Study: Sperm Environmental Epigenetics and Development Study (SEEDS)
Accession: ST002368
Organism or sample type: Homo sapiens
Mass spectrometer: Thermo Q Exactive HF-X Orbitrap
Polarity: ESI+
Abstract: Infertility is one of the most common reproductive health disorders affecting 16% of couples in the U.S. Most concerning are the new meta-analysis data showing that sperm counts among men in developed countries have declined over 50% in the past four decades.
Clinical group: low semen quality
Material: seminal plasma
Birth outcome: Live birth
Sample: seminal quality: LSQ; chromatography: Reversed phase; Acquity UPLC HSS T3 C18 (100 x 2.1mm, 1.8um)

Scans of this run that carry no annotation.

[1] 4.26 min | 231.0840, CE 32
strong (>30%): 231.084
weak (<5%): 84.960 86.097 136.905 164.900 170.914 173.080 183.912 188.924 198.985 216.920

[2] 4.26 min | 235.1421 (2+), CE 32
strong (>30%): 72.081 86.096 110.072 112.991 120.081 156.076 158.118
medium (5-30%): 77.960 84.081 89.253 116.034 129.103 130.086 130.979 140.909 148.990 202.967 206.997 207.035 207.113 218.565 220.981 225.010 266.161 301.322

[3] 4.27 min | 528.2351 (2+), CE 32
strong (>30%): 528.239
medium (5-30%): 84.044 84.081 86.097 101.071 102.055 110.072 129.102 130.050 141.067 159.077 187.072 201.123 324.080 426.184 435.210 461.714 475.716 869.380
weak (<5%): 96.043 147.076 239.150 240.137 435.698 519.231 550.260 665.318 851.370

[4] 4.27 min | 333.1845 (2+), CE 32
strong (>30%): 70.065 84.081 86.097 110.071 120.081 129.102 136.076
medium (5-30%): 53.845 84.045 148.865 166.061 183.116 186.091 201.127 226.190 231.114 243.121 244.120 292.168 301.164 315.198 351.170

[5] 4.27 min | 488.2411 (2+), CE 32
strong (>30%): 72.081 84.045 84.081 129.102 147.077 478.783 479.277
medium (5-30%): 70.065 86.096 101.071 102.055 110.071 130.050 130.086 130.106 140.071 147.113 184.108 186.124 204.135 212.104 226.119 234.110 240.135 275.170 470.268 478.279 479.781

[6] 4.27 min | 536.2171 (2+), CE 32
strong (>30%): 84.044 84.081 86.097 110.071 112.112 129.102 129.139 138.055 385.672 407.293 443.185
medium (5-30%): 101.071 102.055 133.062 141.067 159.076 205.124 226.110 274.608 317.216 342.163 376.664 434.164 461.335 469.704 483.694 527.233 527.716

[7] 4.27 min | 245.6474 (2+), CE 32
strong (>30%): 74.060 84.045 84.081 129.102 183.913 199.944 200.071 217.954
medium (5-30%): 56.050 61.938 70.065 84.959 86.096 87.343 104.107 113.034 120.080 136.905 164.898 185.927 201.922 203.937 213.959 218.867 227.939 228.121 231.969 240.134

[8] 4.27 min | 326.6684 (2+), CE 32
strong (>30%): 72.081 84.081 86.096 110.071 129.102 204.135 225.097
medium (5-30%): 70.065 73.085 84.044 85.084 98.984 101.071 102.055 130.086 130.107 147.113 174.993 184.106 186.125 205.138 240.136 261.157 275.171 276.173 319.860 320.189 375.246

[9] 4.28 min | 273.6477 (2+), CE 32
strong (>30%): 120.081
medium (5-30%): 84.044 84.081 85.028 86.096 121.029 127.050 167.034 197.045 202.912 218.868 258.901 397.182
weak (<5%): 112.087 129.103 168.139 417.240

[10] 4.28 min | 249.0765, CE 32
strong (>30%): 249.076
medium (5-30%): 136.076
weak (<5%): 86.096 110.072 130.065 131.068 174.899 176.081 189.017 203.057 207.029 234.953

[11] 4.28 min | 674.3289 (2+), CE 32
strong (>30%): 665.324 674.329
medium (5-30%): 101.071 129.102 355.162 477.242 552.293 576.311 609.809 665.825 691.337 819.434 947.494
weak (<5%): 181.061 216.098 226.119 227.067 239.150 240.134 284.086 337.151 373.176 383.157 390.208 465.247 465.739 552.796 692.338

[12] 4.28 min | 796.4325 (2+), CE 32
strong (>30%): 110.071 796.433
medium (5-30%): 129.102 156.077 201.124 624.865
weak (<5%): 159.077 227.138 229.119 249.097 251.151 266.171 267.108 415.180 532.800 625.363 682.375 682.874 718.897 727.915 728.406 738.922 739.409 787.434 787.924 788.419 799.439 927.542

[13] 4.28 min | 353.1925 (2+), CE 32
strong (>30%): 60.045 84.081 86.097 105.066 129.102
medium (5-30%): 56.050 70.028 74.060 84.045 102.055 130.106 132.102 136.076 181.061 186.124 199.073 203.103 216.098 240.135 260.197 335.678 336.175 344.189 344.682 353.191 400.208 400.711 490.288

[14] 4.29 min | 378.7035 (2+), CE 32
strong (>30%): 72.081 84.044 84.081 86.096 110.071 129.102 201.124 313.157 369.698 370.198
medium (5-30%): 70.029 70.065 88.040 101.072 102.055 158.092 166.097 175.119 226.119 240.134 322.160 355.160 356.165 378.704 390.210 421.730 422.226 428.575

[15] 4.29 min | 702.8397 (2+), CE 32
strong (>30%): 702.843
medium (5-30%): 110.071 129.102 187.072 552.296 576.309 684.278 691.336 693.288 693.798 696.309 819.434 947.494
weak (<5%): 101.071 102.055 141.066 159.075 216.097 239.151 240.136 337.153 355.161 430.195 477.240 552.794 609.806 694.312 696.640

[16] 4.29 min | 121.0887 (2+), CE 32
strong (>30%): 121.088
medium (5-30%): 78.997 84.960 88.953 93.057 93.070 94.065 97.008 107.073 111.023 134.096 148.112
weak (<5%): 55.055 79.055 91.054 91.940 93.013 95.069 102.970 103.054 104.058 104.948 106.964 107.972 108.076

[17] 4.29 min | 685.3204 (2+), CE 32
strong (>30%): 685.321
medium (5-30%): 563.285 563.786 620.799 641.804 676.315 676.812
weak (<5%): 101.071 112.087 129.102 175.119 355.164 451.227 478.277 519.768 520.267 550.258 554.773 576.308 577.297 611.790 612.286 621.299 632.797 633.299 642.307 677.301 794.328

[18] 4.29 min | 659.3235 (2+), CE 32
strong (>30%): 659.321
medium (5-30%): 101.071 102.055 110.071 129.102 141.066 159.073 175.119 187.072 195.079 195.114 489.276 508.777 566.292 604.307 647.629 653.302 653.638
weak (<5%): 145.061 306.144 390.209 509.268 621.968 622.300 647.298 694.826 732.396 860.468

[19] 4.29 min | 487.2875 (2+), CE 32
strong (>30%): 72.081 84.044 84.081 110.071 129.102 478.285 478.780
medium (5-30%): 70.029 70.065 86.096 101.071 102.055 124.040 130.050 130.087 141.066 147.077 147.113 159.077 187.072 195.078 204.134 240.136 275.171 457.216 479.275 621.954 622.299

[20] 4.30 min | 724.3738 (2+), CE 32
strong (>30%): 724.376
medium (5-30%): 110.072 129.103 201.123 229.120
weak (<5%): 112.087 147.077 156.079 225.099 284.138 497.258 553.780 610.319 651.346 666.882 674.828 714.775 715.339 715.858 716.364 717.668 717.971 718.624 719.312 753.401 882.456 883.454 1106.542

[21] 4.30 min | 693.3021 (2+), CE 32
strong (>30%): 110.071 129.102 195.080 623.622 684.297 688.319
medium (5-30%): 101.071 106.050 159.097 186.088 187.071 212.103 216.098 217.081 226.157 278.150 306.145 509.242 600.764 653.306 655.974 658.975 682.314 684.795 687.997 742.327 870.889 1063.464

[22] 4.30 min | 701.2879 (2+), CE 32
strong (>30%): 110.072 129.102 195.077 630.956 683.279 692.285 692.780 695.638 695.970
medium (5-30%): 101.071 125.071 159.093 226.159 306.146 400.144 477.242 611.757 631.281 663.301 663.630 666.304 666.629 674.283 683.776 695.312 696.300 753.327 1085.453

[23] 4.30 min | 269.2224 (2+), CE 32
strong (>30%): 112.112 260.709 269.222
medium (5-30%): 58.065 84.081 165.132 214.170 223.174 242.698 251.704 252.205 260.214 261.210 391.294 392.289 409.307 410.309 480.381
weak (<5%): 70.065 174.141 195.660

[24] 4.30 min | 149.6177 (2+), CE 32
strong (>30%): 82.065 84.960 89.073 94.065 103.089 105.935 112.112 121.029
medium (5-30%): 55.935 71.929 78.424 84.081 103.590 106.992 111.024 115.871 121.010 149.617 232.506

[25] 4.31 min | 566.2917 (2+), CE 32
strong (>30%): 566.293
medium (5-30%): 84.045 84.081 86.097 101.071 110.072 129.103 175.120 187.144 226.120 390.213 489.277 508.779 557.782 604.302 682.309 682.643 732.395
weak (<5%): 147.077 157.097 188.149 240.133 355.164 421.728 511.973 557.270 558.283 860.448

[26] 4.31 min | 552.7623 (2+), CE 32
strong (>30%): 84.044 129.102 130.050 147.077 234.109 355.161
medium (5-30%): 84.081 101.071 102.055 181.061 199.071 216.098 217.082 226.119 227.064 239.150 240.135 284.086 337.150 383.156 400.182 511.217 552.765 576.298 704.356 754.337 853.408 940.441

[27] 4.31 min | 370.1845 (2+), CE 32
strong (>30%): 86.097 129.102
medium (5-30%): 84.081 136.076 186.124 229.119 243.145 251.102 348.191 370.186 511.250 626.280
weak (<5%): 234.145 291.166 627.282

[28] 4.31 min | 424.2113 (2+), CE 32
strong (>30%): 72.081 106.050 129.102
medium (5-30%): 60.045 70.029 84.044 84.081 101.071 145.061 173.056 226.120 239.151 240.134 244.130 272.124 322.156 355.166 357.694 372.188 448.240 454.230 559.270 576.295 643.312 742.357
weak (<5%): 227.102 471.253 625.293

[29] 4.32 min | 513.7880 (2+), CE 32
strong (>30%): 513.788
medium (5-30%): 84.044 84.081 110.072 116.071 129.102 130.049 145.097 238.119 386.227 442.275
weak (<5%): 82.065 86.097 100.075 102.055 128.070 139.087 141.066 167.083 187.073 197.102 210.123 456.258 465.259 504.783 505.284 570.371 771.450

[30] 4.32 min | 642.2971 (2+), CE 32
strong (>30%): 110.072 187.144 535.232 535.733
medium (5-30%): 101.071 129.066 129.102 157.096 159.114 185.091 195.086 215.139 234.109 290.162 308.174 371.171 526.227 526.723 570.956 571.286 583.280 624.305 627.821 632.822 633.317 1069.459 1070.439
weak (<5%): 972.381

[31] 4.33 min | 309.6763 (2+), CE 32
strong (>30%): 84.044 84.081 86.096 110.071 129.102 213.098 235.119 292.142 300.671
medium (5-30%): 70.065 74.060 101.071 102.055 132.102 140.070 166.061 184.108 185.091 194.093 195.083 207.125 212.102 223.082 240.134 260.197 283.155 301.169 371.226

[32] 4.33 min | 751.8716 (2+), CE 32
strong (>30%): 751.875
medium (5-30%): 110.072 136.077 156.077 681.637 683.348 683.849 743.851
weak (<5%): 114.013 129.102 216.798 217.693 320.113 545.291 618.303 626.812 674.837 702.886 742.816 743.336 757.378 1021.951

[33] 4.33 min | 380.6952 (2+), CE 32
strong (>30%): 72.081 201.123 532.272
medium (5-30%): 55.054 70.065 84.045 102.055 183.113 229.118 239.151 380.694 533.269 661.316
weak (<5%): 112.087 241.132

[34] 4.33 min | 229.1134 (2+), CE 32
strong (>30%): 120.081
medium (5-30%): 110.071 121.084 166.061 213.098 223.083 235.119 292.140 310.151
weak (<5%): 70.065

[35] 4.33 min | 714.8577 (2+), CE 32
strong (>30%): 714.858
medium (5-30%): 110.071 130.050 147.077 195.087 290.161
weak (<5%): 101.071 129.102 145.061 159.115 167.093 218.113 308.172 362.166 377.192 395.204 520.276 563.287 563.785 577.790 621.301 632.817 633.316 641.822 642.324 705.847 706.341 1067.549

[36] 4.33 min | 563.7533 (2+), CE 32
strong (>30%): 554.748 563.754
medium (5-30%): 84.044 101.071 102.055 110.071 112.051 129.102 130.050 147.076 256.090 355.161 441.720 442.219 499.233 555.248
weak (<5%): 84.081 217.081 227.063 234.108 478.283 499.730 550.249 555.734 598.279 726.329 754.337 794.320

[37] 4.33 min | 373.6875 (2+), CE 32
strong (>30%): 72.081
medium (5-30%): 55.055 187.108 373.688 532.273 647.300
weak (<5%): 239.150

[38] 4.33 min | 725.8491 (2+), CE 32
strong (>30%): 725.851
medium (5-30%): 110.071 195.088 290.161
weak (<5%): 122.072 129.103 130.050 147.077 150.066 167.093 308.172 384.148 652.820 653.304 657.316 657.824 671.294 680.277 716.316 716.843 717.334 799.348 928.408 1056.491 1143.525 1256.613 1313.629 1314.601

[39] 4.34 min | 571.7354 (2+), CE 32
strong (>30%): 84.044 84.081 86.096 101.071 105.066 110.072 129.102 157.097 535.941 536.271 562.730 565.279
medium (5-30%): 185.092 209.092 216.097 226.120 449.699 498.239 507.211 530.272 536.599 563.229 564.959 754.888 755.376 763.889 807.404 807.914

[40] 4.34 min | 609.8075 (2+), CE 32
strong (>30%): 609.808
medium (5-30%): 101.071 129.102 173.056 226.119 239.150 240.134 244.130 272.124 355.164 477.241 552.294 576.311 601.296 691.337 819.433
weak (<5%): 145.061 187.108 216.098 227.103 245.125 390.210 465.244 465.738 552.795 600.806 601.791 947.499

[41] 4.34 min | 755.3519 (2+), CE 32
strong (>30%): 755.351
medium (5-30%): 110.071 746.842 798.379
weak (<5%): 129.066 129.102 130.049 147.077 185.093 195.082 213.088 240.101 241.082 244.093 258.110 259.094 261.120 324.120 342.132 355.158 471.161 599.218 661.329 682.315 737.326 738.319 746.350 849.368

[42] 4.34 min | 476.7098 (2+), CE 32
strong (>30%): 72.081 84.044 101.071 102.055 110.072 130.050 141.066 147.077 620.801
medium (5-30%): 70.065 84.081 105.066 112.087 129.066 129.102 159.077 187.072 195.086 216.097 218.114 245.125 290.162 390.209 576.312 606.307 621.299 621.800 702.844

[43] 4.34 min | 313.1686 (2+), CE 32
strong (>30%): 74.060 110.071 161.092 187.108 251.150 299.062 338.182
medium (5-30%): 56.050 70.065 84.045 86.097 91.054 116.071 136.076 143.082 149.024 166.062 189.086 234.124 281.052 282.150 297.046 306.157 313.169 320.172 324.167 437.247 524.279

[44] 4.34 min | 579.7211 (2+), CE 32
strong (>30%): 84.044 84.081 86.096 101.072 110.072 129.103 187.145 471.703 472.208
medium (5-30%): 102.055 129.067 130.050 133.061 136.076 147.076 156.077 195.078 201.123 203.102 215.140 225.099 244.096 497.697 561.705 570.711 571.221 663.083 943.369

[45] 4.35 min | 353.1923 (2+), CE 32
strong (>30%): 60.045 84.081 105.066 129.102 216.098
medium (5-30%): 84.045 86.097 102.055 132.102 164.035 181.061 199.073 240.133 260.196 300.674 321.159 335.677 344.186 344.679 345.185 353.190 490.287 491.291 601.331
weak (<5%): 130.106 147.114 203.104 243.171

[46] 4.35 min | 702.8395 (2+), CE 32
strong (>30%): 702.841
medium (5-30%): 129.102 141.066 159.076 477.242 552.293 576.309 609.810 691.337 819.432 947.496
weak (<5%): 101.071 102.055 145.061 187.072 213.123 216.098 226.118 239.150 240.135 244.130 272.123 355.164 465.736 489.276 552.797 610.307 694.325

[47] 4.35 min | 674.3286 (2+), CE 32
strong (>30%): 674.328
medium (5-30%): 129.102 355.164 477.246 552.301 576.311 665.324 665.816 691.336 819.443
weak (<5%): 101.071 105.066 110.071 126.055 138.055 168.066 187.109 204.088 216.096 239.150 240.135 245.124 337.150 465.241 552.799 609.811 667.964 947.486

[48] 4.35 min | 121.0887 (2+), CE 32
strong (>30%): 121.089
medium (5-30%): 84.960 88.953 93.057 94.065 97.008 107.073 111.023 134.097 148.112
weak (<5%): 53.039 55.054 65.039 75.945 78.997 79.054 91.054 93.013 93.070 95.068 102.970 103.054 104.058 104.949 106.964 108.076 149.115 216.295

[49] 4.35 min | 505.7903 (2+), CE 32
strong (>30%): 129.102 505.792
medium (5-30%): 84.081 116.071 442.277
weak (<5%): 70.065 86.096 112.088 130.105 139.087 141.102 197.103 214.124 216.134 222.123 240.134 386.225 391.719 434.260 434.767 448.260 448.758 457.264 496.788 497.286 570.370 657.403 771.451

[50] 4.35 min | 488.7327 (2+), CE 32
strong (>30%): 72.081 84.044 106.050 129.102 355.162 754.337
medium (5-30%): 84.081 88.040 101.071 102.055 181.061 187.108 226.118 227.067 239.150 240.132 284.089 337.151 356.163 372.190 377.674 383.156 413.208 422.218 448.240 576.294 755.333 853.419

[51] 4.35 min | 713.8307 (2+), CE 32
strong (>30%): 713.834
medium (5-30%): 563.284 563.787 620.799
weak (<5%): 101.071 110.072 112.087 129.102 159.078 324.082 478.274 519.766 520.277 550.262 554.282 576.306 577.292 611.795 612.289 621.301 661.314 661.812 670.312 670.822 696.317 704.822 705.320 851.353
